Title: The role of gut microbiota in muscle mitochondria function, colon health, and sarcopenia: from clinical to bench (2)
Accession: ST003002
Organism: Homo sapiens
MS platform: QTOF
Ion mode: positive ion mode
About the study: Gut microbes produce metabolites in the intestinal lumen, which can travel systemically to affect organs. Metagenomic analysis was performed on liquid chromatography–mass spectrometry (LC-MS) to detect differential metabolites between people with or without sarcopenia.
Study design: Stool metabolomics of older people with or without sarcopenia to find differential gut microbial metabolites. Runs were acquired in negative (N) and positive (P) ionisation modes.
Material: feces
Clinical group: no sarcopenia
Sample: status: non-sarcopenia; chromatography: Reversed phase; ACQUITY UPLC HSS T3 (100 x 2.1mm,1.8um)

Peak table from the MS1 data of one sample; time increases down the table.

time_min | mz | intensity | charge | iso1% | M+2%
3.83 | 312.178 | 7.0e2 | - | - | -
3.83 | 230.079 | 1.2e3 | - | - | -
3.83 | 298.213 | 6.4e2 | - | - | -
3.83 | 358.270 | 3.8e2 | - | - | -
3.83 | 341.170 | 3.7e2 | - | - | -
3.84 | 297.217 | 8.6e2 | - | - | -
3.84 | 197.117 | 8.3e2 | - | - | -
3.84 | 99.044 | 7.1e2 | - | - | -
3.84 | 121.102 | 3.1e2 | - | - | -
3.84 | 137.097 | 3.0e2 | - | - | -
3.85 | 109.101 | 6.0e2 | - | - | -
3.85 | 113.060 | 6.0e2 | - | - | -
3.85 | 267.158 | 4.8e2 | - | - | -
3.85 | 127.075 | 4.6e2 | - | - | -
3.85 | 204.123 | 4.4e2 | - | - | -
3.86 | 385.219 | 1.2e3 | - | - | -
3.86 | 237.110 | 9.6e2 | - | - | -
3.86 | 221.116 | 8.5e2 | - | - | -
3.86 | 339.185 | 5.7e2 | - | - | -
3.86 | 363.146 | 5.6e2 | - | - | -
3.86 | 199.133 | 5.2e2 | - | - | -
3.86 | 205.122 | 4.9e2 | - | - | -
3.86 | 203.143 | 4.7e2 | - | - | -
3.86 | 151.112 | 4.4e2 | - | - | -
3.86 | 153.091 | 4.0e2 | - | - | -
3.86 | 67.054 | 3.3e2 | - | - | -
3.86 | 299.146 | 3.2e2 | - | - | -
3.86 | 309.207 | 3.2e2 | - | - | -
3.87 | 239.126 | 1.1e3 | - | - | -
3.87 | 183.101 | 1.0e3 | - | - | -
3.87 | 211.096 | 8.3e2 | - | - | -
3.87 | 155.107 | 6.9e2 | - | - | -
3.87 | 119.086 | 5.7e2 | - | - | -
3.87 | 193.085 | 5.7e2 | - | - | -
3.87 | 223.095 | 5.6e2 | - | - | -
3.87 | 325.162 | 5.5e2 | - | - | -
3.87 | 172.133 | 5.3e2 | - | - | -
3.87 | 115.076 | 5.0e2 | - | - | -
3.87 | 125.025 | 4.7e2 | - | - | -
3.87 | 323.184 | 4.5e2 | - | - | -
3.87 | 565.203 | 3.8e2 | - | - | -
3.87 | 335.147 | 3.5e2 | - | - | -
3.88 | 211.097 | 9.0e2 | - | - | -
3.88 | 350.233 | 8.6e2 | - | - | -
3.88 | 249.043 | 8.5e2 | - | - | -
3.88 | 279.120 | 8.3e2 | - | - | -
3.88 | 383.204 | 4.0e2 | - | - | -
3.88 | 297.131 | 4.0e2 | - | - | -
3.88 | 425.217 | 3.7e2 | - | - | -
3.88 | 97.065 | 3.7e2 | - | - | -
3.88 | 323.147 | 3.5e2 | - | - | -
3.88 | 249.149 | 3.0e2 | - | - | -
3.88 | 85.029 | 2.6e2 | - | - | -
3.88 | 134.060 | 8.1e2 | - | - | -
3.88 | 81.070 | 7.8e2 | - | - | -
3.88 | 309.131 | 4.7e2 | - | - | -
3.88 | 263.126 | 4.7e2 | - | - | -
3.88 | 71.050 | 3.2e2 | - | - | -
3.89 | 259.201 | 1.1e3 | - | - | -
3.89 | 222.185 | 6.8e2 | - | - | -
3.89 | 333.131 | 6.3e2 | - | - | -
3.89 | 95.086 | 5.9e2 | - | - | -
3.89 | 326.160 | 3.6e2 | - | - | -
3.89 | 430.233 | 3.0e2 | - | - | -
3.90 | 307.164 | 6.2e2 | - | - | -
3.90 | 273.064 | 5.7e2 | - | - | -
3.90 | 329.147 | 4.5e2 | - | - | -
3.90 | 381.188 | 3.4e2 | - | - | -
3.90 | 111.080 | 3.0e2 | - | - | -
3.91 | 223.132 | 1.3e3 | - | - | -
3.91 | 701.391 | 8.7e2 | - | - | -
3.91 | 107.086 | 5.4e2 | - | - | -
3.91 | 100.076 | 4.7e2 | - | - | -
3.91 | 163.133 | 3.4e2 | - | - | -
3.92 | 79.055 | 4.8e2 | - | - | -
3.92 | 104.993 | 3.1e2 | - | - | -
3.93 | 807.331 | 7.3e2 | - | - | -
3.93 | 386.159 | 5.6e2 | - | - | -
3.93 | 113.097 | 3.1e2 | - | - | -
3.93 | 426.151 | 1.1e3 | 1 | 31 | -
3.93 | 292.190 | 5.1e2 | - | - | -
3.93 | 361.173 | 4.0e2 | - | - | -
3.93 | 742.350 | 3.7e2 | - | - | -
3.93 | 130.159 | 3.3e2 | - | - | -
3.93 | 255.121 | 3.2e2 | - | - | -
3.94 | 331.115 | 6.7e2 | - | - | -
3.94 | 369.202 | 4.6e2 | - | - | -
3.94 | 149.060 | 4.2e2 | - | - | -
3.94 | 241.105 | 3.7e2 | - | - | -
3.94 | 137.060 | 3.5e2 | - | - | -
3.96 | 342.205 | 7.2e2 | - | - | -
3.98 | 200.091 | 3.7e2 | - | - | -
3.98 | 372.274 | 1.2e3 | 1 | 24 | -
3.98 | 745.416 | 6.2e2 | - | - | -
3.98 | 269.137 | 3.6e2 | - | - | -
3.99 | 363.130 | 9.6e2 | - | - | -
3.99 | 126.092 | 8.7e2 | - | - | -
3.99 | 220.169 | 5.8e2 | - | - | -
3.99 | 671.325 | 5.5e2 | - | - | -
3.99 | 450.191 | 5.1e2 | - | - | -
